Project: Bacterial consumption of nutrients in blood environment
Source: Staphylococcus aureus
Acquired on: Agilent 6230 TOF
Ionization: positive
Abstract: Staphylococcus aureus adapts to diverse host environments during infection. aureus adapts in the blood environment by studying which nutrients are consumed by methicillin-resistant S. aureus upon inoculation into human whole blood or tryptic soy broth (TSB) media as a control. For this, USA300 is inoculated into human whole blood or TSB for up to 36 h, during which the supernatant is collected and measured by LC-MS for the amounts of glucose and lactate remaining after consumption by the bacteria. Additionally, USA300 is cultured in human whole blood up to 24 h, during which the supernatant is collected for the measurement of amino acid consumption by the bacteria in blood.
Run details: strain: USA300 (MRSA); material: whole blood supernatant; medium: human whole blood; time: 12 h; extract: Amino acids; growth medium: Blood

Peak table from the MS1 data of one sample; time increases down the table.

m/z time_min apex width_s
450.322 4.34 7.1e3 6
451.310 4.34 6.8e3 15
542.235 4.34 6.7e3 12
78.091 4.35 3.3e4 135
766.569 4.35 2.2e4 36
756.405 4.35 1.3e4 44
754.537 4.35 1.3e4 28
407.329 4.35 7.0e3 15
659.329 4.37 2.7e4 26
308.111 4.37 1.3e4 8
573.161 4.37 7.4e3 11
635.343 4.39 3.7e4 27
245.102 4.39 1.8e4 10
271.100 4.39 1.0e4 12
841.610 4.39 9.7e3 26
283.058 4.39 9.6e3 7
820.529 4.40 3.7e4 29
349.177 4.40 1.2e4 21
525.288 4.40 1.1e4 11
800.433 4.40 8.4e3 22
882.359 4.40 7.5e3 52
295.208 4.42 9.8e3 68
565.366 4.42 8.0e3 61
319.235 4.42 7.5e3 17
372.298 4.42 7.3e3 14
864.526 4.42 7.1e3 23
204.128 4.44 9.9e3 55
862.517 4.44 8.2e3 27
130.087 4.44 7.1e3 13
247.132 4.44 6.6e3 31
441.254 4.44 6.5e3 8
673.305 4.45 3.0e4 31
564.357 4.45 1.2e4 17
779.533 4.45 9.3e3 30
569.324 4.45 9.1e3 10
381.207 4.45 6.9e3 37
794.598 4.47 2.7e4 36
822.542 4.47 2.0e4 34
636.349 4.47 1.4e4 35
293.174 4.47 9.9e3 29
816.600 4.47 9.6e3 64
149.054 4.47 8.7e3 7
1129.496 4.47 8.0e3 259
793.055 4.47 6.7e3 14
660.330 4.47 6.6e3 21
107.049 4.47 6.6e3 18
147.093 4.49 2.5e4 5
778.539 4.49 1.6e4 30
900.511 4.49 1.0e4 37
314.221 4.49 9.8e3 35
904.540 4.49 7.5e3 33
134.030 4.50 2.0e4 10
263.157 4.50 1.1e4 16
397.227 4.50 1.0e4 57
175.061 4.50 7.0e3 4
228.192 4.50 6.9e3 5
423.240 4.50 6.8e3 15
312.222 4.50 6.5e3 9
181.106 4.52 2.4e4 119
393.251 4.52 2.0e4 11
394.250 4.52 1.5e4 187
470.371 4.52 1.4e4 34
413.301 4.52 1.0e4 10
141.090 4.52 1.0e4 98
540.321 4.52 7.6e3 8
746.566 4.52 6.9e3 56
492.305 4.52 6.6e3 8
165.104 4.54 1.2e4 25
491.302 4.54 1.1e4 12
865.535 4.54 7.3e3 23
249.162 4.54 7.3e3 19
878.525 4.55 1.8e4 35
305.166 4.55 1.7e4 76
730.539 4.55 1.6e4 28
80.948 4.55 8.3e3 85
146.981 4.57 2.0e4 156
272.260 4.57 1.8e4 9
881.343 4.57 1.2e4 42
151.093 4.59 9.2e3 10
141.136 4.59 7.4e3 85
279.163 4.59 7.2e3 13
497.264 4.59 6.9e3 10
131.962 4.59 6.9e3 56
473.107 4.60 2.9e4 193
269.110 4.60 1.5e4 11
732.553 4.60 1.5e4 39
879.532 4.60 9.9e3 40
752.520 4.60 7.9e3 32
582.416 4.60 6.6e3 18
901.507 4.60 6.5e3 20
817.616 4.62 1.7e4 50
838.513 4.62 1.2e4 36
356.288 4.62 8.1e3 49
840.516 4.62 6.5e3 21
147.103 4.64 2.5e4 36
408.334 4.64 1.1e4 20
539.383 4.64 8.6e3 11
839.488 4.64 7.0e3 16
679.309 4.65 1.3e4 34
336.196 4.65 8.1e3 31
